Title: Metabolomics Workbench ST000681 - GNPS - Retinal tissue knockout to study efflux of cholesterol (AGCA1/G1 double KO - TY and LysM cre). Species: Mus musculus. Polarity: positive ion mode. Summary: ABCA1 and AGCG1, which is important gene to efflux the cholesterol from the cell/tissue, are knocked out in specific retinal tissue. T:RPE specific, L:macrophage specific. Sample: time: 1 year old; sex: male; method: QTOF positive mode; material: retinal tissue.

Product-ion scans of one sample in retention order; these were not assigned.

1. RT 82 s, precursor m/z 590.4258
# >50%
590.4258 496.3360
# 20-50%
573.3961 184.0724
# 5-20%
518.3326 518.3099 489.2236 400.3400 381.2995 291.2333 133.0852
# <5%
518.2687 471.1726 459.2478 447.2594 441.3132 415.2074 313.2712 247.2025 177.1118 165.0905 159.0655

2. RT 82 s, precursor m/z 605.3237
# >50%
605.3204 590.4246
# 20-50%
573.4010 496.3421
# 5-20%
400.3420 291.2332 184.0731 59.0631
# <5%
590.3118 590.2305 518.3248 518.2816 489.3097 489.2265 471.2699 447.2539 416.2183 381.3031 247.2043 177.1130 133.0857

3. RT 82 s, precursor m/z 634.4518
# >50%
634.4498 610.3486
# 20-50%
605.3168 590.4227 184.0731
# 5-20%
617.4293 573.3984 496.3400 291.2350 133.0860
# <5%
605.4394 518.3091 491.2875 451.1636 447.2515 400.3416 335.2538 247.2033 177.1108 165.0905 147.0824 88.1125

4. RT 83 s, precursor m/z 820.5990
# >50%
820.5949 688.5164
# 20-50%
766.5239
# 5-20%
678.4753 635.3810 634.4532 503.3015
# <5%
749.5012 610.3482 177.1112 133.0854

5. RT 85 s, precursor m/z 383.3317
# >50%
383.3314 301.1391
# 20-50%
369.2069 329.2060
# 5-20%
369.2767 369.1820 304.1909 286.1782 187.1088 133.0644 119.0860
# <5%
369.3092 369.1270 329.1550 309.1909 303.1948 255.2082 249.1040 231.1097 159.1157 135.0813 59.0636

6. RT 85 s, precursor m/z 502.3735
# >50%
502.3728 485.3435
# 20-50%
498.3973 383.3301
# 5-20%
498.3646 498.3413 488.3033 485.2927 481.3718 471.2759 415.2124 393.3206 359.2060 327.2032 301.1437 291.2355 239.1493 184.0751 165.0887 133.0860 119.0875 88.1137

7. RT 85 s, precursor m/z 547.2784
# >50%
547.2759 529.3736 502.3704 485.3459 184.0736
# 20-50%
530.3788 403.2318 359.2065 291.2324 247.2061
# 5-20%
502.3046 502.2694 498.3884 498.3405 485.2860 383.3353 209.1164 177.1113 165.0923 133.0861 119.0853 59.0634

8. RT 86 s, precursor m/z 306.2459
# >50%
149.0233
# 20-50%
151.0284 150.0265
# 5-20%
306.2470 205.0886 121.0314
# <5%
281.1682 279.1648 271.2106 227.2022 207.0924 191.0762 138.0573 85.1037

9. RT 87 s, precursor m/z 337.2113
# >50%
59.0631
# 20-50%
317.1160 149.0236
# 5-20%
337.2112 317.2029 313.1498 306.2451 205.0877
# <5%
317.2416 313.2590 313.2203 299.2577 281.2018 279.1477 279.0884 253.2060 253.1940 227.1989 219.1804 157.1019 151.0275

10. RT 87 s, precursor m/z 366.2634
# >50%
88.1136
# 5-20%
366.2660 355.2841 349.2994 337.2094 317.1160 273.1819 195.1239 159.1176
# <5%
355.3347 355.2553 355.1848 338.2297 337.2802 317.2523 306.2503 279.0909 221.1206 151.0999 149.0217 133.0848 89.0613

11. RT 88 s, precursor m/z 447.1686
# >50%
447.1678
# 20-50%
403.3959 185.0819 149.0231
# 5-20%
403.3470 403.2396 391.2838 391.1511 391.1290 366.2579 361.2245 355.2963 349.3038 345.1953 329.1543 317.1147 303.1826 285.1739 273.1002 167.0342 157.0136 129.0178

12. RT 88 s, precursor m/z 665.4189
# >50%
600.4688
# 20-50%
665.4232 415.2538
# <5%
583.4451 547.2675 177.1137 133.0859

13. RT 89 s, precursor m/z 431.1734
# >50%
358.3678
# 5-20%
431.1783 375.1504 335.1238 332.3335 173.0576 157.1026 142.0772
# <5%
375.2872 375.2554 375.1855 358.2945 358.2538 341.0903 335.1777 309.2032 291.2340 225.0917 225.0487 59.0644

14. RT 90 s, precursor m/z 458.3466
# >50%
358.3657
# 20-50%
458.3460 441.3191 431.1757 315.1767
# 5-20%
431.2158 375.1573 335.1261 332.3301 209.1164 173.0598 165.0914 133.0850 121.0661
# <5%
441.2351 375.2554 375.1910 375.1104 341.3062 225.0867 157.1058 119.0862

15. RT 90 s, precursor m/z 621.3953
# >50%
621.3960 556.4412
# 20-50%
371.2263 301.1400
# 5-20%
579.3734 579.2883
# <5%
539.4162 534.2950 522.3488

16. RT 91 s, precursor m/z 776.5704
# >50%
776.5703 732.5455
# 5-20%
649.4463 621.3945 591.3583 547.3322
# <5%
556.4407 177.1130 133.0858

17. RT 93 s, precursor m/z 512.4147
# >50%
512.4160 496.3414 327.2021
# 5-20%
495.3885 478.3297 184.0741 177.1120 133.0863 89.0614
# <5%
313.2755 283.1752 239.1501 221.1390

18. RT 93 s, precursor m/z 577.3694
# >50%
577.3704 518.3221
# 20-50%
517.3696 512.4131 459.2461
# 5-20%
496.3431 381.2996 327.2049
# <5%
495.3896 313.2733

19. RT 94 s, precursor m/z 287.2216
# >50%
261.2412
# 20-50%
251.1755
# 5-20%
278.2519 278.1877 261.2653 261.1393 261.0977 196.0577 177.0451 176.0240 164.1038 158.0134 149.0223 131.0488 123.1243 117.0678 59.0643
# <5%
278.2747 278.1483 194.0293 177.0076 111.1193

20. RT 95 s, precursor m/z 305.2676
# >50%
150.0259 149.0241
# 20-50%
280.1710 261.2450
# 5-20%
297.2579 297.2401 297.1499 287.2003 280.2637 278.2340 261.2216 261.1180 256.2355 251.2325 251.1717 206.0870 205.0847 200.1797 158.0148 133.0624 112.1206 69.0726

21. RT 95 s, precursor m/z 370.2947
# >50%
346.2725 157.1010
# 20-50%
189.1270
# 5-20%
370.2912 329.2501 227.1289 203.1418 203.1073 142.0766 133.0658 121.0670
# <5%
353.2604 346.2068 339.2468 339.2010 328.9981 265.1920 223.1505 165.0900 141.0677 133.0956 129.0726

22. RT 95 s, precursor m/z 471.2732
# >50%
468.3901 283.1754
# 20-50%
451.3630
# 5-20%
444.3612 177.1124 133.0856 119.0862
# <5%
471.2718 346.2747 239.1488 195.1204

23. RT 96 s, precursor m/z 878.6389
# >50%
644.4938
# 20-50%
878.6368 459.2799
# 5-20%
533.3445
# <5%
679.4127 627.4678 468.3882 177.1120 133.0863

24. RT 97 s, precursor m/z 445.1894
# >50%
445.1922
# 20-50%
414.3162 397.2936 389.1246 366.2579 271.1537
# 5-20%
414.4085 414.3535 414.2690 397.2090 366.2853 349.3004 337.2738 337.2133 337.1460 333.0603 279.1123 223.0550 175.1170 165.0921 159.0797 59.0633

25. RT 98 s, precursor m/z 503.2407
# >50%
499.1977
# 20-50%
489.3190 473.3452 457.1540
# 5-20%
503.2413 499.3514 473.2634 454.3062 250.9846 59.0624
# <5%
489.2712 454.2871 454.1734 445.2925 445.1983 436.2798 397.3096 313.2792 185.0791 119.0846

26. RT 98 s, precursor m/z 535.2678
# >50%
535.2731 499.1965
# 20-50%
489.3198 473.3492 457.1516 59.0638
# 5-20%
503.3486 503.2470 499.3471 473.2655
# <5%
533.5837 489.2695 476.2351 454.2835 445.2952 445.1873 435.1805 414.3151 373.2116 313.2707

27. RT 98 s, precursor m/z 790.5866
# >50%
790.5856 746.5623
# 20-50%
600.4672
# 5-20%
591.3569 547.3326 415.2548 177.1132 133.0865
# <5%
561.3969

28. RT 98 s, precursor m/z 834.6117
# >50%
834.6140 790.5889
# 20-50%
746.5637
# 5-20%
635.3826 600.4678 591.3577 547.3328
# <5%
773.5648 177.1122 133.0865

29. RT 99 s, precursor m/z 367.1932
# >50%
367.1947
# 5-20%
351.2320 88.1134
# <5%
351.2932 351.1774 351.0986 351.0028 333.2816 301.1355 280.0908 249.0798 209.0458 201.1290 187.0283 133.0641 133.0331 127.0888 119.0168 89.1183 89.0734 59.0650 56.9677

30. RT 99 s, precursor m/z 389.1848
# >50%
367.1953
# 5-20%
389.1854 351.2286
# <5%
351.0987 201.1266

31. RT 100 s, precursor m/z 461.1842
# >50%
424.3636 239.1491
# 20-50%
407.3377
# 5-20%
461.1857 367.1911 177.1120 133.0872
# <5%
433.1512 389.1877 195.1254 151.0996

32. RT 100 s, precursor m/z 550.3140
# >50%
522.3547
# 20-50%
550.3062 544.3358 533.2861 184.0740 119.0865
# 5-20%
510.3553 504.3436 485.2628 309.1326 237.1645 133.0654
# <5%
413.1977 339.2878 279.1235 235.1491 146.9829 135.0822 59.0635

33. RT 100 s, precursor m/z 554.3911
# >50%
522.3510
# 20-50%
550.3138 544.3378 533.2923
# 5-20%
510.3568 504.3435 496.3385 485.2594 413.1990 309.1383 237.1621 184.0736
# <5%
554.3873 550.3856 424.3668 413.2989 339.2868 297.1396 279.1206 235.1462 133.0642 119.0862

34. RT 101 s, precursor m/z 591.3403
# >50%
556.4450
# 20-50%
591.3415 557.2929 371.2292
# 5-20%
574.3214 539.4161 423.2220 421.2062 279.1626 205.0855 149.0239 59.0644
# <5%
574.3906 556.2972 550.2958 544.3379 533.2974 522.3561 289.1512 271.1373 119.0868

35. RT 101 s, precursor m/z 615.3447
# >50%
615.3444 556.4395
# 20-50%
591.3482 557.2943 371.2308
# 5-20%
574.3193 522.3571 279.1605 59.0641
# <5%
591.4794 574.3808 574.2746 550.3183 544.3305 539.4307 539.4060 539.2665 533.2878 423.2273 421.2109 205.0884 149.0219

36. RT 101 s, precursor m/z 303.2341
# >50%
272.2218 59.0644
# 20-50%
122.1068
# 5-20%
172.0952 67.0555

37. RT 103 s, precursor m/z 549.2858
# >50%
549.2864 513.4176
# 20-50%
512.4153 457.1483 328.2053 327.2013
# 5-20%
513.2164 496.3900 495.3836 59.0629
# <5%
532.1893 513.2958 437.1878 250.9823 184.0726 177.1107 133.0652 119.0862

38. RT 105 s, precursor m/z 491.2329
# >50%
468.3875 283.1740
# 20-50%
451.3592 435.1668 429.3155
# 5-20%
491.2301 229.0015 183.0419 177.1133 165.0311 133.0867
# <5%
379.1048 239.1485 195.1213

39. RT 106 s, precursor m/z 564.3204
# >50%
492.3422
# 20-50%
548.3098
# 5-20%
489.2414 433.2732 184.0719 88.1129
# <5%
548.3671 547.2668 520.2580 503.2397 468.3869 435.1683 413.1957 133.0655 119.0858

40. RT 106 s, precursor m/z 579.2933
# >50%
492.3434 301.1412
# 20-50%
579.2856 548.3090
# 5-20%
564.3604 564.3173 549.1530 547.2630 489.2445 468.3883 435.1729 433.2697 184.0733
# <5%
548.3860 531.1960 531.1746 520.2443 503.2305 413.1944 133.0650 117.0087 59.0624

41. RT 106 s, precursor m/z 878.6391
# >50%
878.6321 579.2783 492.3406 301.1403
# 20-50%
564.3256 548.3049
# 5-20%
679.4075 579.4438 579.3466 579.1666 549.1460 547.2523 531.1846 184.0728
# <5%
549.1741 548.3589 503.2269 489.2375 475.2840 468.3740 413.1988 279.1234

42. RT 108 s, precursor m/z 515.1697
# >50%
499.2010 480.3347
# 20-50%
457.1492
# 5-20%
515.1697 462.3023 458.1570 339.2888 336.3146 319.2885
# <5%
499.4596 499.4191 499.3342 499.3064 480.2242 459.1708 459.1478 407.3354 407.3034 407.1786 311.2291 151.0923 59.0636

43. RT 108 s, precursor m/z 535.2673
# >50%
532.3379
# 20-50%
473.2633
# 5-20%
535.2734 499.1983 327.2909 59.0634
# <5%
518.2590 515.1778 457.1602 146.9833

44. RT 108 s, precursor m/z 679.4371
# >50%
614.4839
# 20-50%
679.4391 415.2537
# 5-20%
133.0871
# <5%
597.4600 532.3396 177.1127

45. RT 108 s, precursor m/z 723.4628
# >50%
723.4644 679.4384 614.4825
# 20-50%
415.2538
# <5%
597.4521 532.3392

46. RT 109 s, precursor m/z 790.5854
# >50%
790.5864 746.5626
# 5-20%
723.4719 591.3591 547.3354
# <5%
679.4389 614.4857 177.1125 133.0865

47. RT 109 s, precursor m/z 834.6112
# >50%
790.5886 746.5611
# 20-50%
834.6121
# 5-20%
591.3557 547.3344
# <5%
773.5583 723.4678 177.1124 133.0861

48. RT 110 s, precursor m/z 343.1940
# >50%
341.2672 301.1423
# 20-50%
343.1950
# 5-20%
341.0898 322.2770 299.1914
# <5%
341.2001 341.1019 323.2970 317.2037 305.2744 302.1525 284.2674 163.0745

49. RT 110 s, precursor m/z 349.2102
# >50%
349.2133 343.1942 341.2679 301.1397
# 5-20%
343.3311 343.2718 341.0945 322.2875 322.2704 302.1481 236.1479
# <5%
343.2849 341.2208 317.2035 305.2425 299.1884 288.2468 284.2786 221.1270 201.0510 163.0725 157.0143

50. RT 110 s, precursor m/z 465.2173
# >50%
349.2119 343.1978 341.2667 301.1431 235.1500
# 20-50%
331.1476
# 5-20%
465.2203 361.2075 349.2720 341.1022 322.2736 302.1417 259.0117 237.1653 236.1532 223.1487 221.1289 220.1255 197.0732 131.0885 119.0878
# <5%
343.2723

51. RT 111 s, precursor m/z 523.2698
# >50%
510.3565 184.0743
# 20-50%
492.3448
# 5-20%
523.2752 327.2887 125.0007 59.0638

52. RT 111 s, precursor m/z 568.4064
# >50%
510.3565
# 5-20%
568.4114 492.3447 184.0742
# <5%
523.2745

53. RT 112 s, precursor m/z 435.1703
# >50%
435.1641 229.0018
# 20-50%
183.0413 165.0322
# 5-20%
379.1097 147.0209 117.0117
# <5%
379.0903 361.1060 275.2763 198.9927 159.0199 147.1192 135.0190 131.0849 129.0070 83.0522 57.0729 55.0578

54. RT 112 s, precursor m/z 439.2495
# >50%
435.1652 229.0024
# 20-50%
439.2514 183.0410 165.0313
# 5-20%
379.1076 305.1725 207.0992 161.1336 147.0217 135.0798 133.0658
# <5%
417.1639 275.2765 263.1318 215.0832 177.1373 159.1172 159.0227 149.0956 133.0994 119.0849

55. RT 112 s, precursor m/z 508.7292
# >50%
439.2469 435.1697 229.0024
# 20-50%
439.2968 183.0428
# 5-20%
439.3872 417.1688 379.1124 337.2104 305.1752 267.2870 263.1282 207.1011 165.0295 161.1338 159.1162 135.0797 133.0647
# <5%
457.1792 422.3706 407.3053 367.2875

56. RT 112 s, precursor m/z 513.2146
# >50%
457.1523 184.0733
# 20-50%
513.2127 494.3500 186.0780 185.0777
# 5-20%
495.3566 439.2531 435.1722 329.2978 124.9999
# <5%
510.7217 435.2715 328.2922 187.0816 104.1061

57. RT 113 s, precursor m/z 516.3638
# >50%
513.3638 512.3609
# 20-50%
516.3615 457.1503
# 5-20%
513.2114 494.3506 457.2902 186.0772 185.0764 184.0732
# <5%
495.3569 329.2924 104.1086

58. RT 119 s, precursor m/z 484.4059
# >50%
484.4115 482.4042 283.1767
# 5-20%
467.3876 465.3779 285.1813 284.1798 177.1133 133.0869
# <5%
239.1483 134.0915

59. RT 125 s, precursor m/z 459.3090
# >50%
459.3065 191.1792
# 20-50%
353.1864 289.2543
# <5%
353.2663 353.2177 336.2993 201.1697 149.1320 147.1205

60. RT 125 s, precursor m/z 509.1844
# >50%
489.2176 433.1547 377.0925 321.0302
# 20-50%
509.1864
# 5-20%
506.2407 453.1225 335.1758 279.1152 271.2063 241.0642 223.0516 165.0314 147.0206
# <5%
492.2207 215.1430 175.0162

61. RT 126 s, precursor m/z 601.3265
# >50%
591.3361 589.3297
# 20-50%
601.3235
# 5-20%
532.2749 71.0623

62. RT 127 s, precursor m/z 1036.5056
# >50%
760.5767 548.2991 531.2726
# 20-50%
1036.5084
# 5-20%
591.3331 589.3270 547.3328 397.1997
# <5%
601.3228 411.1794 307.1157 119.0864

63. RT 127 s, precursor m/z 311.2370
# >50%
311.2332 307.1529 133.0668
# 20-50%
293.2219 279.2278 221.1112 191.1882 191.1806 149.1369 145.0994 137.1378
# 5-20%
307.2253 235.2144 185.0906 147.0800 127.1087 101.0619 57.0731
# <5%
133.1052
